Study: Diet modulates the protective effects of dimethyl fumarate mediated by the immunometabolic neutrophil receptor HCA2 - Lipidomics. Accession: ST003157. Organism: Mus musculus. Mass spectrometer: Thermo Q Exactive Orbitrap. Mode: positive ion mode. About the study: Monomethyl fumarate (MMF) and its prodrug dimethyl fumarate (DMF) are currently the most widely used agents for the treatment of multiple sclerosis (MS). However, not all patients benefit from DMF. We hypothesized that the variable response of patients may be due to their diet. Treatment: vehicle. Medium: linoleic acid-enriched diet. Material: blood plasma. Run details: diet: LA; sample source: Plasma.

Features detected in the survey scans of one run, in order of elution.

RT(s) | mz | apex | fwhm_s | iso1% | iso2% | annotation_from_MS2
1241 | 1627.475 | 2.1e8 | 11 | 109 | 63 |
1241 | 853.724 | 1.7e8 | 16 | 58 | - |
1241 | 1684.457 | 8.5e7 | 16 | - | - |
1241 | 1658.443 | 8.0e7 | 16 | 123 | 61 |
1241 | 827.709 | 7.8e7 | 16 | 61 | 19 | C51H96O6 [M+Na]+
1244 | 796.739 | 5.4e8 | 13 | 54 | 16 | TG 46:0, C49H94O6 [M+NH4]+
1244 | 577.519 | 5.2e8 | 16 | 40 | 8 |
1244 | 575.503 | 4.0e8 | 16 | 40 | - |
1244 | 1705.521 | 1.9e8 | 16 | 120 | 75 |
1244 | 551.504 | 1.1e8 | 19 | 40 | - |
1244 | 1601.459 | 4.9e7 | 11 | - | - |
1244 | 1632.428 | 4.5e7 | 13 | 108 | 49 |
1246 | 874.785 | 3.2e9 | 16 | 61 | - |
1246 | 950.816 | 2.1e8 | 16 | 70 | - | TG 58:7, C61H104O6 [M+NH4]+
1246 | 601.519 | 1.4e8 | 14 | 43 | - |
1246 | 1731.535 | 8.3e7 | 16 | 122 | 75 |
1246 | 1710.472 | 5.4e7 | 19 | 117 | 66 |
1246 | 912.799 | 2.4e7 | 16 | 58 | - | C58H106NO6+
1246 | 857.758 | 2.0e7 | 16 | 67 | 22 |
1249 | 879.740 | 1.2e8 | 19 | 55 | - | C55H100O6 [M+Na]+
1249 | 976.831 | 4.5e7 | 14 | 78 | - |
1249 | 1757.549 | 4.0e7 | 17 | 110 | 62 |
1249 | 1736.488 | 3.5e7 | 14 | 123 | 69 |
1252 | 1719.535 | 2.3e7 | 11 | 95 | 62 |
1252 | 1693.520 | 2.2e7 | 11 | 104 | - |
1252 | 688.602 | 2.1e7 | 11 | 53 | - |
1252 | 1762.503 | 2.1e7 | 14 | 106 | 71 |
1254 | 900.801 | 1.8e9 | 16 | 63 | - |
1254 | 926.816 | 1.1e9 | 11 | 65 | - | TG 56:5, C59H104O6 [M+NH4]+
1254 | 862.786 | 5.6e8 | 11 | 63 | 19 |
1254 | 836.770 | 2.3e8 | 11 | 56 | 18 | TG 49:1, C52H98O6 [M+NH4]+
1254 | 888.801 | 1.8e8 | 11 | 63 | 21 |
1254 | 905.756 | 1.0e8 | 11 | 65 | - |
1254 | 931.771 | 6.6e7 | 11 | 62 | - |
1254 | 563.503 | 4.8e7 | 11 | 40 | - | C36H67O4+
1254 | 810.755 | 4.2e7 | 14 | 60 | 18 |
1254 | 627.534 | 3.8e7 | 11 | 54 | - |
1254 | 589.518 | 3.7e7 | 11 | 38 | - | C38H69O4+
1254 | 1783.567 | 3.0e7 | 11 | 125 | 82 |
1254 | 867.741 | 2.9e7 | 11 | 60 | - |
1254 | 992.886 | 2.3e7 | 11 | 62 | - |
1254 | 1745.552 | 2.2e7 | 17 | 119 | 71 |
1254 | 1809.582 | 2.1e7 | 8 | 123 | 87 |
1257 | 952.832 | 5.0e8 | 11 | 66 | 24 |
1257 | 754.728 | 1.1e8 | 8 | 52 | 15 |
1257 | 978.847 | 9.2e7 | 11 | 65 | 24 | TG 60:7, C63H108O6 [M+NH4]+
1257 | 537.524 | 5.6e7 | 8 | 39 | - |
1257 | 509.493 | 4.5e7 | 14 | - | - |
1257 | 914.815 | 4.4e7 | 11 | 68 | - | TG 55:4, C58H104O6 [M+NH4]+
1257 | 780.744 | 4.3e7 | 11 | 57 | - |
1257 | 957.788 | 3.7e7 | 11 | - | - |
1257 | 563.539 | 2.4e7 | 11 | - | - |
1260 | 714.618 | 5.7e8 | 8 | 54 | 14 |
1260 | 907.770 | 1.2e8 | 21 | 64 | - |
1260 | 1766.535 | 4.3e7 | 16 | - | - |
1263 | 902.816 | 2.2e9 | 16 | 62 | - |
1263 | 603.534 | 7.3e8 | 16 | 42 | 10 | C39H71O4+
1263 | 881.756 | 2.7e8 | 18 | 61 | - | C55H102O6 [M+Na]+
1263 | 859.776 | 3.0e7 | 13 | 61 | 26 |
1266 | 876.802 | 8.7e9 | 16 | 61 | 20 | TG 52:2, C55H102O6 [M+NH4]+
1266 | 850.787 | 3.7e9 | 13 | 59 | 18 |
1266 | 577.519 | 1.5e9 | 13 | 40 | 9 | C37H69O4+
1266 | 551.503 | 3.3e8 | 13 | 37 | 8 | C35H67O4+
1266 | 1735.569 | 3.0e8 | 10 | 125 | 80 |
1266 | 1709.554 | 2.5e8 | 10 | 116 | 73 |
1266 | 1683.538 | 1.1e8 | 13 | 110 | 67 |
1266 | 1761.584 | 8.3e7 | 16 | 125 | 87 |
1266 | 1740.521 | 6.6e7 | 16 | 130 | 78 |
1266 | 1714.506 | 6.1e7 | 13 | 129 | 86 |
1268 | 824.771 | 4.4e8 | 13 | 59 | 16 |
1268 | 855.741 | 1.1e8 | 16 | 59 | 18 |
1268 | 664.603 | 6.2e7 | 7 | 47 | 14 |
1268 | 1688.491 | 3.0e7 | 10 | 115 | 53 |
1268 | 1657.523 | 2.8e7 | 8 | - | - |
1268 | 629.550 | 2.7e7 | 13 | 52 | - |
1268 | 1787.598 | 1.9e7 | 16 | 115 | 87 |
1270 | 928.832 | 5.6e8 | 13 | 64 | - |
1270 | 1260.144 | 2.4e7 | 8 | - | - |
1273 | 954.848 | 1.3e8 | 14 | 67 | - |
1273 | 916.832 | 5.8e7 | 14 | 64 | - | TG 55:3, C58H106O6 [M+NH4]+
1273 | 933.787 | 3.0e7 | 14 | 65 | - |
1273 | 591.535 | 2.7e7 | 14 | 39 | 8 |
1273 | 1523.369 | 2.6e7 | 11 | 101 | 56 |
1273 | 1549.386 | 2.0e7 | 11 | 117 | - |
1273 | 1259.140 | 1.9e7 | 11 | - | - |
1276 | 690.619 | 1.9e9 | 11 | 53 | 14 | CE 20:4, C47H76O2 [M+NH4]+
1276 | 1363.204 | 1.5e9 | 11 | 102 | 55 |
1276 | 890.817 | 2.7e8 | 14 | 62 | 21 | TG 53:2, C56H104O6 [M+NH4]+
1276 | 695.573 | 2.4e8 | 11 | 56 | 14 |
1276 | 864.801 | 1.6e8 | 11 | 60 | 19 | TG 51:1, C54H102O6 [M+NH4]+
1276 | 673.592 | 6.5e7 | 11 | 52 | - |
1276 | 2036.789 | 6.3e7 | 11 | - | - |
1276 | 371.357 | 6.1e7 | 11 | - | - |
1276 | 1368.155 | 5.3e7 | 11 | 110 | 56 |
1276 | 838.786 | 3.4e7 | 14 | 62 | 19 | TG 49:0, C52H100O6 [M+NH4]+
1276 | 1041.936 | 3.3e7 | 11 | 89 | 37 |
1276 | 980.863 | 2.5e7 | 14 | 78 | - | C63H114NO6+
1276 | 895.772 | 1.9e7 | 11 | 60 | - |
1279 | 782.759 | 1.8e8 | 11 | 56 | 15 |
1279 | 537.524 | 1.1e8 | 14 | 40 | 8 |
1279 | 808.775 | 9.5e7 | 11 | 59 | 16 |
1279 | 509.492 | 5.0e7 | 11 | 35 | - |
1279 | 787.714 | 4.1e7 | 11 | 60 | 12 |
1279 | 591.570 | 4.1e7 | 11 | 47 | - |
1279 | 563.539 | 3.9e7 | 11 | 44 | - |
1279 | 765.731 | 1.9e7 | 8 | 56 | - |
1281 | 904.833 | 3.1e9 | 11 | 64 | 21 | TG 54:2, C57H106O6 [M+NH4]+
1281 | 930.847 | 7.5e8 | 11 | 65 | 23 |
1281 | 716.634 | 1.7e8 | 11 | 50 | 14 |
1281 | 631.566 | 1.3e8 | 11 | 46 | 11 | C41H75O4+
1281 | 565.555 | 8.1e7 | 11 | 46 | - |
1281 | 935.802 | 6.1e7 | 11 | 60 | - |
1281 | 1389.218 | 5.8e7 | 8 | 108 | - |
1281 | 1791.629 | 4.0e7 | 8 | - | - |
1281 | 1577.417 | 2.9e7 | 11 | - | - |
1281 | 721.589 | 2.0e7 | 11 | - | - |
1284 | 878.817 | 2.1e9 | 11 | 61 | 19 |
1284 | 852.801 | 3.5e8 | 11 | 58 | 18 |
1284 | 605.550 | 2.5e8 | 11 | 45 | 11 |
1284 | 909.787 | 1.8e8 | 11 | 65 | 21 |
1284 | 579.534 | 1.4e8 | 8 | 38 | 8 |
1284 | 883.772 | 1.2e8 | 11 | 62 | 20 |
1284 | 956.862 | 7.4e7 | 11 | 67 | - |
1284 | 1765.615 | 5.6e7 | 8 | - | - |
1284 | 1739.599 | 3.9e7 | 14 | - | - |
1284 | 1313.187 | 3.8e7 | 8 | 104 | - |
1287 | 1263.173 | 1.0e9 | 14 | 97 | 46 | C86H152NO4+
1287 | 640.602 | 3.4e8 | 8 | 48 | 11 |
1287 | 1885.739 | 1.7e8 | 11 | 150 | 104 |
1287 | 991.920 | 1.1e8 | 8 | 76 | - |
1287 | 1246.146 | 5.5e7 | 11 | 96 | 47 |
1287 | 1268.126 | 4.3e7 | 17 | 96 | 46 |
1287 | 645.557 | 2.9e7 | 8 | - | - |
1287 | 1891.692 | 2.6e7 | 8 | - | - |
1287 | 857.756 | 2.1e7 | 11 | 58 | - |
1287 | 1340.206 | 1.9e7 | 11 | - | - |
1289 | 1289.188 | 7.4e8 | 14 | 97 | 48 |
1289 | 1911.754 | 9.2e7 | 11 | 141 | - |
1289 | 1272.160 | 2.2e7 | 8 | 90 | 38 |
1292 | 369.351 | 2.1e9 | 14 | 30 | 4 | C27H45+
1292 | 666.618 | 1.7e9 | 11 | 49 | 13 | CE 18:2, C45H76O2 [M+NH4]+
1292 | 1315.203 | 1.0e9 | 11 | 98 | 51 | C90H156NO4+
1292 | 1237.157 | 1.6e8 | 11 | 94 | 45 |
1292 | 671.573 | 1.3e8 | 17 | 50 | - |
1292 | 1017.936 | 1.1e8 | 11 | 79 | 31 |
1292 | 1937.770 | 6.9e7 | 11 | 149 | 108 |
1292 | 1211.141 | 6.1e7 | 11 | 92 | 45 |
1292 | 1859.724 | 6.1e7 | 11 | 135 | 96 |
1292 | 1963.785 | 5.4e7 | 11 | 145 | 107 |
1292 | 1833.709 | 3.3e7 | 8 | 129 | 94 |
1292 | 614.587 | 2.5e7 | 8 | 41 | - |
1292 | 918.848 | 2.4e7 | 17 | 59 | - |
1292 | 649.591 | 2.4e7 | 11 | 48 | - |
1292 | 1807.691 | 2.0e7 | 8 | 136 | 81 |
1295 | 692.634 | 4.0e8 | 14 | 52 | 14 | CE 20:3, C47H78O2 [M+NH4]+
1295 | 1341.218 | 3.2e8 | 11 | 102 | 52 |
1295 | 1320.157 | 3.3e7 | 17 | 113 | 53 |
1295 | 563.540 | 2.5e7 | 14 | - | - |
1295 | 893.836 | 2.1e7 | 14 | 32 | - |
1298 | 810.791 | 1.5e8 | 14 | 58 | 17 |
1298 | 565.555 | 1.1e8 | 14 | 39 | 8 |
1298 | 836.806 | 9.8e7 | 11 | 59 | - |
1298 | 537.524 | 9.3e7 | 14 | 39 | 7 |
1298 | 697.589 | 9.1e7 | 14 | 56 | 15 |
1298 | 1367.234 | 6.6e7 | 11 | 106 | 50 |
1298 | 591.571 | 4.0e7 | 14 | 45 | - |
1298 | 619.602 | 3.2e7 | 11 | 46 | 14 |
1298 | 841.762 | 2.8e7 | 14 | 57 | 19 | C53H102NaO5+
1298 | 1346.172 | 2.6e7 | 11 | 113 | 60 |
1298 | 862.822 | 2.4e7 | 17 | 54 | - | C55H108NO5+
1301 | 906.849 | 3.6e8 | 14 | 61 | 20 | TG 54:1, C57H108O6 [M+NH4]+
1301 | 932.864 | 2.9e8 | 11 | 63 | 23 | TG 56:2, C59H110O6 [M+NH4]+
1301 | 958.879 | 7.9e7 | 14 | 66 | - | TG 58:3, C61H112O6 [M+NH4]+
1301 | 593.586 | 6.0e7 | 11 | 42 | 9 |
1301 | 815.746 | 5.3e7 | 11 | 54 | 16 |
1301 | 1303.208 | 4.7e7 | 22 | 93 | 58 |
1301 | 937.819 | 3.4e7 | 11 | 62 | - |
1301 | 1329.219 | 3.2e7 | 11 | 109 | - |
1301 | 633.582 | 1.9e7 | 11 | 41 | - |
1303 | 880.833 | 1.2e8 | 11 | 60 | 19 |
1303 | 911.804 | 4.0e7 | 11 | 65 | 22 |
1309 | 1333.319 | 1.4e8 | 9 | 93 | 46 |
1309 | 1331.230 | 5.0e7 | 14 | 95 | 44 |
1309 | 1325.271 | 4.6e7 | 11 | - | - |
1309 | 1309.254 | 3.0e7 | 11 | 96 | 49 |
1309 | 1981.821 | 2.3e7 | 9 | - | - |
1309 | 680.633 | 1.8e7 | 14 | 55 | 12 |
1312 | 1319.236 | 1.1e9 | 11 | 98 | 50 |
1312 | 369.351 | 9.9e8 | 14 | 29 | 4 | C27H45+
1312 | 1326.278 | 6.9e8 | 11 | 97 | 48 |
1312 | 668.634 | 4.0e8 | 14 | 50 | 13 | CE 18:1, C45H78O2 [M+NH4]+
1312 | 1976.886 | 1.4e8 | 9 | - | - |
1312 | 675.677 | 1.3e8 | 11 | 51 | 12 |
1312 | 1019.952 | 1.1e8 | 14 | 79 | 33 |
1312 | 864.837 | 7.4e7 | 14 | 56 | 18 |
1312 | 1324.188 | 6.1e7 | 14 | 106 | - |
1312 | 673.589 | 5.2e7 | 17 | 50 | 13 |
1312 | 1026.995 | 3.7e7 | 11 | 71 | 31 |
1312 | 890.854 | 2.2e7 | 14 | 60 | - |
1315 | 1293.221 | 6.5e8 | 14 | 97 | 48 |
